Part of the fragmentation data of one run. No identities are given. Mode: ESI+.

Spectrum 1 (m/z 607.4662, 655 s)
268.2999  7 / 304.2593  8 / 325.2104  100 / 326.2156  19 / 327.2292  79 / 328.2285  21 / 335.2499  4 / 605.4998  5 / 607.4663  86

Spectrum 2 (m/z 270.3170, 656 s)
186.2230  44 / 270.3154  100

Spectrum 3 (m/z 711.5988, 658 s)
431.3619  52 / 432.3665  14 / 433.3669  3 / 584.4982  3 / 711.5997  100

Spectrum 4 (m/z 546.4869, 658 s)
290.2505  3 / 296.2984  7 / 304.2630  35 / 305.2636  11 / 318.2783  10 / 546.4846  100

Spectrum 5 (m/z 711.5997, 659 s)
315.2275  3 / 331.1039  3 / 429.3416  3 / 431.3606  67 / 432.3657  15 / 433.3627  3 / 584.5042  3 / 651.2045  2 / 652.2256  2 / 708.1680  2 / 709.9738  4 / 711.6004  100

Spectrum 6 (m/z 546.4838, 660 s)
216.9244  5 / 290.2495  6 / 304.2599  47 / 305.2616  7 / 546.4852  100

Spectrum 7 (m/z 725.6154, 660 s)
316.2292  6 / 419.2516  4 / 445.3730  53 / 446.3820  19 / 685.3698  6 / 685.4326  88 / 686.4351  50 / 687.4391  8 / 707.1137  4 / 723.4569  4 / 723.5927  5 / 725.6179  100

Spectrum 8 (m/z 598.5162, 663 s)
139.1117  2 / 149.1335  2 / 265.2537  4 / 303.2379  2 / 313.2128  10 / 314.2172  3 / 315.2316  6 / 316.2341  2 / 318.2772  66 / 319.2795  11 / 595.4729  3 / 598.5159  100

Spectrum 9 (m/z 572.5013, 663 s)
100.0779  2 / 142.1219  2 / 290.2461  10 / 291.2513  3 / 296.2949  24 / 304.2643  5 / 313.2155  3 / 316.2554  2 / 327.2251  4 / 328.2295  2 / 519.4362  6 / 569.4497  4 / 570.4493  2 / 572.5016  100

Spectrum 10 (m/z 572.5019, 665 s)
80.9474  2 / 290.2432  8 / 291.2459  3 / 294.2822  5 / 296.2971  13 / 304.2600  15 / 305.2554  2 / 322.3112  6 / 327.2295  6 / 519.4366  9 / 569.4430  4 / 570.4542  3 / 572.4990  100

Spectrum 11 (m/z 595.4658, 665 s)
310.3141  15 / 311.3153  20 / 313.2130  100 / 314.2153  24 / 316.2577  16 / 318.2786  19 / 327.2273  25 / 327.3342  8 / 328.3401  21 / 336.3268  9 / 337.3278  11 / 354.3597  12 / 592.5815  19 / 595.4674  32

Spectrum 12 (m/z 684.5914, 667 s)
121.0647  34 / 122.0687  5 / 138.0928  25 / 402.3360  100 / 403.3411  32 / 404.3199  6 / 405.3035  4 / 519.4416  5 / 545.4568  16 / 546.4551  9 / 681.5640  8 / 682.5740  4

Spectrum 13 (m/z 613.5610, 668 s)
319.2248  3 / 321.2403  13 / 336.3272  89 / 337.3296  9 / 353.3530  100 / 354.3547  12 / 360.2894  5 / 545.4556  11 / 546.4592  5 / 613.5615  98

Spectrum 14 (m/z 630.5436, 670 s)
331.1036  22 / 332.1050  2 / 343.1035  6 / 348.2875  58 / 349.2907  13 / 350.2921  2 / 571.4675  12 / 572.4692  3 / 627.5321  2 / 630.5423  100

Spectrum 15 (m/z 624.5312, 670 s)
331.1016  6 / 342.2776  2 / 344.2969  2 / 475.9984  2 / 477.9912  3 / 540.0080  6 / 558.0203  3 / 622.0286  54 / 624.5320  100

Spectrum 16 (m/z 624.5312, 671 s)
320.2966  2 / 331.1033  3 / 342.2792  3 / 455.9868  2 / 477.9868  2 / 540.0049  7 / 558.0146  2 / 622.0276  62 / 624.5313  100

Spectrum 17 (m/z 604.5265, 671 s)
320.2942  100 / 321.2989  34 / 322.3110  66 / 323.3137  27 / 326.3060  51 / 338.3047  24 / 340.3206  19 / 341.3484  9 / 348.2886  55 / 349.2915  13 / 545.4492  8 / 601.5612  16 / 602.5624  7 / 604.5262  89

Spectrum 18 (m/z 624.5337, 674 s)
340.3233  3 / 477.9901  4 / 540.0059  13 / 558.0145  3 / 622.0278  100 / 623.0306  15 / 624.5322  25

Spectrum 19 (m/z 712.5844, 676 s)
431.3636  2 / 432.3456  62 / 433.3486  15 / 434.3562  3 / 597.4741  2 / 712.5840  100

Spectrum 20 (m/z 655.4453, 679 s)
317.2451  3 / 597.4850  26 / 598.4888  12 / 653.5932  100

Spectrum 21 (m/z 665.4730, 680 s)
122.1017  6 / 303.2322  4 / 317.2450  12 / 327.2294  5 / 380.2897  12 / 386.3401  22 / 387.3452  7 / 408.3252  12 / 597.4860  100 / 598.4861  45 / 599.4949  11 / 609.4808  8 / 662.5478  48 / 663.5515  33

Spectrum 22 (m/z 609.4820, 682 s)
327.2275  100 / 328.2311  20 / 609.4822  39

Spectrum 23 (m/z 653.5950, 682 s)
301.2127  11 / 302.2145  3 / 327.2281  19 / 328.2281  4 / 331.1029  3 / 583.4647  22 / 584.4699  10 / 585.4661  2 / 597.4776  4 / 650.5192  2 / 651.4458  5 / 651.6981  3 / 651.9429  6 / 653.5939  100

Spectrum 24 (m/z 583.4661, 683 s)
282.2792  6 / 299.1386  53 / 300.1433  6 / 301.2114  66 / 302.2159  15 / 303.2286  3 / 304.2609  16 / 305.2462  5 / 327.2271  100 / 328.2302  24 / 581.2720  5 / 581.3678  28 / 583.4662  54

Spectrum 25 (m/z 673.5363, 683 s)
303.2325  4 / 327.2271  28 / 328.2290  4 / 377.2659  16 / 378.2675  4 / 379.2806  8 / 405.2919  4 / 599.5000  13 / 600.5021  7 / 601.5046  3 / 609.4800  26 / 610.4893  11 / 670.4220  4 / 673.5359  100

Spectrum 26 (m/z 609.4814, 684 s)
327.2274  100 / 328.2303  23 / 609.4814  36

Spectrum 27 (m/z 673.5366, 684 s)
303.2317  3 / 317.2462  2 / 327.2264  28 / 328.2294  3 / 377.2661  22 / 378.2693  8 / 379.2830  8 / 571.4720  2 / 599.4962  14 / 600.5018  8 / 609.4836  25 / 610.4844  7 / 670.4142  2 / 673.5353  100

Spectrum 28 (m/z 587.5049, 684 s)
299.1395  34 / 300.1429  5 / 301.2121  6 / 302.2138  4 / 303.2305  4 / 304.2619  70 / 305.2614  13 / 306.2624  3 / 327.2271  7 / 328.2326  7 / 584.4682  6 / 585.4827  65 / 587.5095  100

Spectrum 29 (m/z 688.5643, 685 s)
327.2298  5 / 331.1061  4 / 404.3161  8 / 408.3237  53 / 409.3299  17 / 597.4896  4 / 598.4946  3 / 623.5011  10 / 625.5126  4 / 685.4369  13 / 685.5371  6 / 686.4366  16 / 686.5616  12 / 688.5626  100

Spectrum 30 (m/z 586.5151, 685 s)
299.1398  7 / 301.2111  3 / 303.2299  2 / 304.2616  39 / 305.2631  9 / 327.2276  4 / 328.2317  1 / 583.4672  2 / 586.5145  100

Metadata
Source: Homo sapiens
Mass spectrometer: maXis
Preparation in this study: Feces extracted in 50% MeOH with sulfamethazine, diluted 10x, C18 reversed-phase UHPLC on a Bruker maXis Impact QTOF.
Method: C18 RP-UHPLC, Bruker maXis Impact
Clinical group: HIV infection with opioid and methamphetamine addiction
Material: feces
Extract: 50% methanol
Treatment: no buffer
Study: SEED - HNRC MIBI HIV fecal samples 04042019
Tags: CMI, SEED, HIV, fecal, Human
